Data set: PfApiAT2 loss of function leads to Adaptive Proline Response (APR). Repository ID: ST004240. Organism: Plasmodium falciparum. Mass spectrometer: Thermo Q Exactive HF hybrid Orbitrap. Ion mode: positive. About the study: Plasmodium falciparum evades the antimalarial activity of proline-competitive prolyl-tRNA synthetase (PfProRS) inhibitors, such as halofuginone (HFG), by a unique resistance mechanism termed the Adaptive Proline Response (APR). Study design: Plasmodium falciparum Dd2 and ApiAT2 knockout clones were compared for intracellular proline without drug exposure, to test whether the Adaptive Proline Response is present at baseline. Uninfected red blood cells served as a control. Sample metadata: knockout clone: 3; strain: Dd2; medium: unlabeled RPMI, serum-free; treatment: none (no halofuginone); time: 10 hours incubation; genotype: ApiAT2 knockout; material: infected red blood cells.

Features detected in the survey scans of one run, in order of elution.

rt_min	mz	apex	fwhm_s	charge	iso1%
7.99	147.076	4.3e5	3	-	-
7.99	466.329	2.5e5	3	-	-
8.00	90.091	1.9e6	3	-	-
8.01	281.055	4.3e5	5	-	-
8.01	553.116	3.9e5	3	-	-
8.01	384.394	3.0e5	3	-	-
8.01	374.155	3.1e6	4	1	17
8.01	537.142	1.4e6	7	-	-
8.01	323.009	5.6e5	3	-	-
8.01	302.114	4.6e5	7	-	-
8.01	568.171	4.2e5	3	-	-
8.01	559.123	3.7e5	2	-	-
8.01	412.111	2.7e5	2	-	-
8.02	396.137	5.6e5	2	-	-
8.02	546.190	8.8e5	4	-	-
8.02	86.060	3.4e5	4	-	-
8.02	414.233	3.3e5	4	-	-
8.03	284.163	2.0e6	7	1	13
8.03	370.163	1.0e6	3	-	-
8.03	775.239	8.5e5	5	-	-
8.04	612.253	1.2e6	3	1	26
8.04	636.333	6.9e5	3	1	29
8.04	797.221	3.2e5	6	-	-
8.04	249.071	2.8e5	10	-	-
8.04	217.107	2.6e5	16	-	-
8.04	781.247	3.4e5	6	-	-
8.04	99.091	5.8e5	2	-	-
8.05	131.118	4.9e5	5	-	-
8.05	468.344	3.6e5	5	-	-
8.05	152.036	3.1e5	3	-	-
8.05	753.257	2.0e6	3	1	27
8.05	759.265	1.5e6	5	1	42
8.05	715.302	8.6e5	2	-	-
8.05	177.087	7.0e5	3	-	-
8.05	586.168	5.7e5	3	-	-
8.05	238.687	4.9e5	5	-	-
8.05	239.529	4.8e5	4	-	-
8.05	312.194	4.6e5	5	-	-
8.05	81.919	4.4e5	3	-	-
8.05	538.145	3.6e5	7	-	-
8.05	741.279	2.9e5	2	-	-
8.06	371.158	7.2e5	3	-	-
8.06	77.038	3.0e5	3	-	-
8.06	518.159	5.5e5	5	-	-
8.07	99.091	6.7e5	2	-	-
8.07	263.092	6.4e5	6	-	-
8.07	87.055	6.1e5	6	-	-
8.07	740.283	5.1e5	3	-	-
8.07	264.087	4.2e5	6	-	-
8.07	207.097	3.6e5	4	-	-
8.07	761.263	3.4e5	5	-	-
8.07	716.304	3.1e5	3	-	-
8.07	76.039	1.2e6	4	-	-
8.07	776.241	3.2e5	5	-	-
8.08	215.088	2.9e5	5	-	-
8.08	510.259	2.6e5	2	-	-
8.08	116.034	7.3e5	10	-	-
8.09	483.211	1.9e6	2	-	-
8.09	469.196	1.5e6	2	1	17
8.09	99.091	3.8e5	1	-	-
8.10	521.168	2.1e6	7	1	19
8.10	106.086	5.8e5	3	-	-
8.10	214.079	3.3e5	11	-	-
8.10	272.160	6.0e5	3	-	-
8.10	343.160	5.0e5	4	-	-
8.10	559.123	4.7e5	2	-	-
8.11	134.117	1.2e6	3	-	-
8.11	543.150	8.0e5	2	1	20
8.11	177.024	3.4e5	4	-	-
8.11	232.129	3.4e5	3	-	-
8.11	155.042	1.0e6	6	-	-
8.11	434.130	2.8e5	1	-	-
8.12	116.071	2.8e6	1	-	-
8.12	190.024	1.4e6	2	-	-
8.12	88.039	8.6e5	7	-	-
8.12	131.083	6.8e5	4	-	-
8.12	168.042	5.1e5	2	-	-
8.12	171.016	3.5e5	2	-	-
8.12	381.116	3.0e5	2	-	-
8.12	365.142	2.8e5	3	-	-
8.12	349.073	2.7e5	4	-	-
8.12	186.212	2.6e5	3	-	-
8.13	356.363	4.1e5	3	-	-
8.13	217.107	2.9e5	9	-	-
8.13	134.045	2.9e6	12	-	-
8.13	232.154	1.7e6	4	1	11
8.13	269.053	1.3e6	3	1	13
8.13	275.061	1.2e6	3	1	11
8.13	291.035	5.7e5	3	1	14
8.13	90.977	3.5e5	5	-	-
8.13	370.051	2.7e5	8	-	-
8.13	324.116	2.7e5	3	-	-
8.14	141.958	6.5e5	3	-	-
8.14	182.985	5.0e5	6	-	-
8.14	232.094	2.8e5	3	-	-
8.15	302.134	1.9e6	3	1	13
8.15	284.100	5.8e5	3	-	-
8.15	268.126	4.0e5	3	-	-
8.15	246.144	7.7e5	3	-	-
8.15	152.031	3.3e5	2	-	-
8.16	102.128	2.0e6	8	-	-
8.16	177.087	6.4e5	3	-	-
8.16	505.193	5.1e5	4	-	-
8.16	297.155	4.6e5	3	-	-
8.16	165.113	3.3e5	9	-	-
8.16	199.069	2.8e5	3	-	-
8.16	186.230	2.6e5	8	-	-
8.16	246.110	7.8e5	3	-	-
8.16	511.201	4.2e5	2	1	25
8.16	335.111	2.6e5	3	-	-
8.17	289.076	1.3e6	5	1	11
8.17	230.113	5.9e5	3	-	-
8.17	354.105	3.4e5	2	-	-
8.17	305.050	6.1e5	5	-	-
8.17	84.044	5.1e5	3	-	-
8.17	101.071	2.9e5	5	-	-
8.18	71.068	4.5e5	2	-	-
8.18	316.150	2.1e6	3	1	15
8.18	207.014	2.8e5	5	-	-
8.19	130.159	3.2e6	2	-	-
8.19	191.040	7.2e5	6	-	-
8.19	354.169	5.9e5	4	-	-
8.19	268.069	5.7e5	5	-	-
8.19	338.131	2.9e5	4	-	-
8.19	169.058	2.7e6	5	-	-
8.19	227.063	9.9e5	4	1	9
8.19	187.071	6.4e5	4	-	-
8.19	144.982	6.2e5	10	-	-
8.19	151.048	5.3e5	5	-	-
8.19	152.032	5.3e5	4	-	-
8.19	90.977	3.0e5	5	-	-
8.20	88.039	7.9e5	5	-	-
8.20	186.214	2.8e5	2	-	-
8.20	127.050	3.3e5	3	-	-
8.20	243.037	3.1e5	5	-	-
8.20	186.213	2.9e5	7	-	-
8.21	185.032	2.6e6	3	1	8
8.21	335.313	1.6e6	19	-	-
8.21	118.086	6.9e5	18	-	-
8.21	149.023	3.2e5	18	-	-
8.21	249.045	2.7e5	5	-	-
8.22	236.071	4.0e5	9	-	-
8.22	212.074	2.6e5	5	-	-
8.23	332.075	5.8e5	7	-	-
8.23	191.982	3.9e5	5	-	-
8.24	365.066	2.8e5	3	-	-
8.24	297.079	3.0e6	4	1	12
8.24	249.108	2.0e6	4	1	12
8.24	142.948	2.0e6	6	-	-
8.24	154.026	1.7e6	4	-	-
8.24	164.930	7.2e5	5	-	-
8.24	271.090	6.3e5	4	-	-
8.24	178.009	5.5e5	4	-	-
8.24	315.053	4.4e5	1	-	-
8.24	180.904	3.9e5	5	-	-
8.24	102.092	3.6e5	3	-	-
8.24	285.334	3.6e5	14	-	-
8.25	158.922	3.8e5	6	-	-
8.25	71.062	2.6e5	3	-	-
8.25	446.080	3.2e5	3	-	-
8.25	258.011	9.4e5	3	-	-
8.25	434.124	8.9e5	3	-	-
8.25	417.038	4.6e5	3	-	-
8.25	309.035	4.5e5	3	-	-
8.25	262.906	4.3e5	4	-	-
8.25	412.142	3.8e5	3	-	-
8.26	279.993	7.3e5	3	-	-
8.26	313.053	5.9e5	4	-	-
8.26	561.143	3.4e5	3	-	-
8.26	227.102	3.2e5	3	-	-
8.26	275.097	3.1e5	3	-	-
8.27	117.070	3.9e5	2	-	-
8.27	203.139	1.8e6	3	1	12
8.27	368.116	5.3e5	4	-	-
8.27	163.071	2.8e5	5	-	-
8.28	141.958	7.8e5	5	-	-
8.28	407.110	3.3e5	4	-	-
8.28	159.030	5.2e5	44	-	-
8.28	160.023	3.4e5	8	-	-
8.28	216.095	2.8e5	6	-	-
8.29	385.128	1.2e6	4	1	20
8.29	231.071	3.0e6	5	1	12
8.29	186.230	2.6e5	2	-	-
8.30	214.079	2.6e5	2	-	-
8.30	182.985	7.7e5	1	-	-
8.30	159.969	3.3e5	3	-	-
8.31	439.153	8.9e5	3	1	19
8.31	247.045	7.4e5	5	-	-
8.31	189.112	1.3e6	3	1	13
8.32	102.128	2.1e6	5	-	-
8.32	417.171	8.0e5	3	-	-
8.32	247.156	7.7e5	5	-	-
8.32	234.108	5.9e5	3	-	-
8.32	186.213	3.1e5	4	-	-
8.32	118.123	3.0e5	5	-	-
8.32	647.234	2.5e5	2	-	-
8.33	188.105	1.6e6	3	-	-
8.33	186.112	1.0e6	3	-	-
8.33	395.189	5.0e5	2	1	24
8.33	455.127	2.7e5	3	-	-
8.33	160.034	5.1e5	2	-	-
8.33	425.205	4.1e5	3	-	-
8.34	216.095	2.8e5	2	-	-
8.35	214.079	2.8e5	2	-	-
8.35	123.081	5.2e5	7	-	-
8.35	125.084	4.0e5	6	-	-
8.36	206.140	1.7e6	7	1	12
8.36	146.165	4.6e5	7	-	-
8.36	186.213	4.2e5	4	-	-
8.36	306.129	4.0e5	4	-	-
8.36	230.096	3.8e5	2	-	-
8.36	268.051	3.3e5	3	-	-
8.36	165.113	6.1e5	7	-	-
8.36	186.230	3.4e5	5	-	-
8.36	187.218	2.8e5	13	-	-
8.38	190.107	8.4e5	4	-	-
8.39	248.124	3.9e5	3	-	-
8.40	100.112	2.9e5	1	-	-
8.40	293.206	2.6e5	3	-	-
8.41	133.061	2.7e5	5	-	-
8.42	105.104	2.9e6	4	-	-
8.42	207.206	6.0e5	2	-	-
8.42	303.137	4.2e5	3	-	-
8.43	70.065	9.6e5	2	-	-
8.43	423.317	4.3e5	3	-	-
8.43	324.116	3.3e5	4	-	-
8.43	132.071	4.0e5	1	-	-
8.43	186.214	2.7e5	2	-	-
8.44	302.134	3.1e6	4	-	-
8.45	133.074	7.0e5	4	-	-
8.45	329.181	6.4e5	3	-	-
8.45	152.022	3.0e5	5	-	-
8.45	160.133	2.5e6	1	-	-
8.45	136.048	1.1e6	3	-	-
8.45	239.100	4.4e5	4	-	-
8.46	154.058	1.6e6	3	-	-
8.46	263.146	9.4e5	3	-	-
8.46	324.058	3.3e5	8	-	-
8.46	171.185	2.6e5	72	-	-
8.46	90.055	7.4e5	4	-	-
8.47	170.032	2.0e6	7	1	6
8.47	343.197	1.6e6	3	1	18
8.47	70.065	7.8e5	2	-	-
8.47	318.165	6.0e5	3	-	-
8.47	114.066	3.4e5	5	-	-
8.47	118.086	5.9e5	2	-	-
8.47	186.213	3.8e5	4	-	-
8.48	118.065	8.5e5	123	-	-
8.49	141.958	1.0e6	3	-	-
8.49	182.985	8.5e5	3	-	-
8.50	70.065	8.4e5	1	-	-
8.50	186.213	4.1e5	3	-	-
8.50	239.106	1.5e6	15	1	10
8.50	253.121	4.3e5	3	-	-
8.50	131.045	3.3e5	5	-	-
8.50	126.128	2.6e5	36	-	-
8.50	261.088	2.6e5	11	-	-
8.51	102.128	2.8e6	2	-	-
8.51	213.048	1.6e6	5	1	7
8.51	173.056	1.6e6	5	1	6
8.51	118.086	1.0e6	3	-	-
8.51	123.081	7.4e5	14	-	-
8.51	156.029	7.1e5	3	-	-
8.51	235.030	4.3e5	5	-	-
8.51	110.024	3.0e5	5	-	-
8.51	147.076	4.1e5	3	-	-
8.52	170.092	3.4e5	5	-	-
8.53	186.213	4.5e5	4	-	-
8.54	72.081	2.6e5	1	-	-
8.54	141.958	1.1e6	1	-	-
8.54	83.060	3.9e5	56	-	-
8.55	102.128	2.7e6	2	-	-
8.55	214.100	3.1e5	15	-	-
8.55	75.100	1.4e6	4	-	-
8.56	118.086	1.1e6	3	-	-
8.57	219.145	5.7e5	4	1	11
8.57	198.052	3.6e5	3	-	-
8.57	72.081	2.8e5	2	-	-
8.57	216.063	6.6e5	4	1	7
8.59	143.154	4.2e5	133	1	14
8.59	203.102	1.7e6	4	1	7
8.59	100.112	2.8e5	12	-	-
8.60	163.123	4.6e5	5	1	14
8.60	102.128	2.6e6	2	-	-
8.60	248.087	2.1e6	6	-	-
8.60	270.069	4.9e5	5	-	-
8.61	186.213	4.4e5	8	-	-
8.61	112.051	3.2e5	8	-	-
8.63	142.948	4.4e5	4	-	-
8.64	123.081	6.9e5	21	-	-
8.65	146.165	1.1e6	25	-	-
8.65	144.982	1.0e6	19	-	-
8.65	186.215	3.7e5	1	-	-
8.66	184.986	1.6e6	13	-	-
8.66	118.086	1.4e6	7	1	6
8.66	182.985	1.2e6	3	1	5
8.66	186.981	6.5e5	14	-	-
8.66	146.980	5.2e5	50	-	-
8.66	140.996	5.2e5	14	-	-
8.66	255.100	4.9e5	5	1	12
8.66	276.155	4.6e5	3	1	10
8.66	139.988	4.4e5	15	-	-
8.66	141.958	1.2e6	6	1	4
8.66	159.969	4.6e5	3	-	-
8.66	161.969	3.8e5	9	-	-
8.67	359.155	7.0e5	4	1	18
8.67	186.213	4.1e5	7	-	-
8.67	145.954	3.2e5	16	-	-
8.67	262.164	3.2e5	4	1	22
8.68	262.128	1.1e6	4	1	13
8.68	112.006	5.2e5	1	-	-
8.69	70.065	5.0e5	6	-	-
8.70	102.128	2.6e6	5	-	-
8.70	153.033	2.5e6	1	-	-
8.70	131.162	5.3e5	39	-	-
8.71	94.045	9.7e5	2	-	-
8.72	210.196	3.3e6	4	1	13
8.72	112.006	2.1e6	2	1	7
8.72	146.030	1.4e6	2	-	-
8.72	192.062	1.3e6	8	1	12
8.72	95.044	3.1e5	4	-	-
8.72	207.985	2.7e5	6	-	-
8.73	265.015	3.2e6	5	1	26
8.73	169.046	3.2e6	6	1	4
8.73	163.133	2.4e6	72	-	-
8.73	124.087	2.3e6	4	-	-
8.73	268.960	9.1e5	5	1	28
8.73	123.041	5.9e5	6	1	5
8.73	291.976	4.8e5	5	1	28
8.73	301.150	4.1e5	4	-	-
8.73	72.081	2.6e5	3	-	-
8.73	102.128	2.4e6	1	-	-
8.73	203.007	1.1e6	7	-	-
8.73	94.545	2.8e5	1	-	-
8.74	82.014	1.1e6	5	-	-
8.74	218.983	3.4e5	5	-	-
8.74	82.537	1.4e6	3	-	-
8.74	243.997	1.4e6	4	-	-
8.74	243.000	1.1e6	5	1	15
8.74	179.990	8.4e5	7	-	-
8.74	223.989	7.5e5	4	-	-
8.74	111.012	5.2e5	3	-	-
8.74	186.213	4.8e5	10	-	-
8.74	293.970	3.8e5	5	-	-
8.74	412.710	3.0e5	5	2	53
8.74	83.536	2.6e5	3	-	-
8.74	83.037	2.6e5	4	-	-
8.75	116.071	2.6e6	2	-	-
8.75	112.006	2.2e6	1	-	-
8.75	111.010	1.9e6	6	-	-
8.75	146.030	1.4e6	4	1	15
8.75	267.013	8.4e5	4	-	-
8.75	100.024	5.4e5	5	-	-
8.75	129.066	3.5e5	4	-	-
8.75	170.046	3.3e5	5	-	-
8.75	286.958	2.7e5	3	-	-
8.75	176.128	8.5e5	5	1	14
8.76	82.537	1.4e6	3	-	-
8.76	171.043	4.3e5	6	-	-
8.76	172.133	9.3e5	5	1	8
8.76	230.140	3.1e5	35	-	-
8.78	102.128	2.5e6	1	-	-
8.78	186.214	4.3e5	2	-	-
8.78	214.081	2.9e5	2	-	-
8.79	231.097	3.4e5	9	-	-
8.79	257.141	3.3e5	7	-	-
8.79	214.099	3.0e5	9	-	-
8.79	146.117	3.1e6	2	-	-
8.79	196.181	5.0e5	4	1	15
8.79	276.629	2.6e5	4	2	36
8.79	247.634	2.7e5	5	-	-
8.80	256.639	1.2e6	6	1	7
8.80	530.282	2.8e6	6	1	27
8.80	205.120	2.7e5	2	-	-
8.81	145.049	4.9e5	4	-	-
8.81	384.187	4.4e5	5	-	-
8.81	116.071	2.9e6	3	-	-
8.81	226.105	6.2e5	3	1	12
8.81	85.028	2.7e5	2	-	-
8.83	102.128	2.5e6	4	-	-
8.83	124.087	1.5e6	7	-	-
8.83	404.213	5.0e5	3	1	19
8.83	142.948	2.6e5	5	-	-
8.84	125.986	5.7e5	2	-	-
8.84	70.065	3.6e5	7	-	-
8.84	187.218	2.6e5	2	-	-
8.84	182.985	6.8e5	11	-	-
8.84	181.988	3.2e5	22	-	-
8.85	262.164	2.2e6	3	1	15
8.85	353.219	5.4e5	10	-	-
8.86	214.081	2.8e5	3	-	-
8.87	118.086	2.3e6	2	-	-
8.87	72.081	2.6e5	2	-	-
8.87	201.123	3.3e5	4	-	-
8.87	186.213	3.9e5	3	-	-
8.88	70.065	4.1e5	3	-	-
8.89	252.095	1.4e6	3	1	11
8.89	187.218	2.7e5	4	-	-
8.89	148.133	2.6e5	5	-	-
8.89	368.228	4.0e5	5	1	25
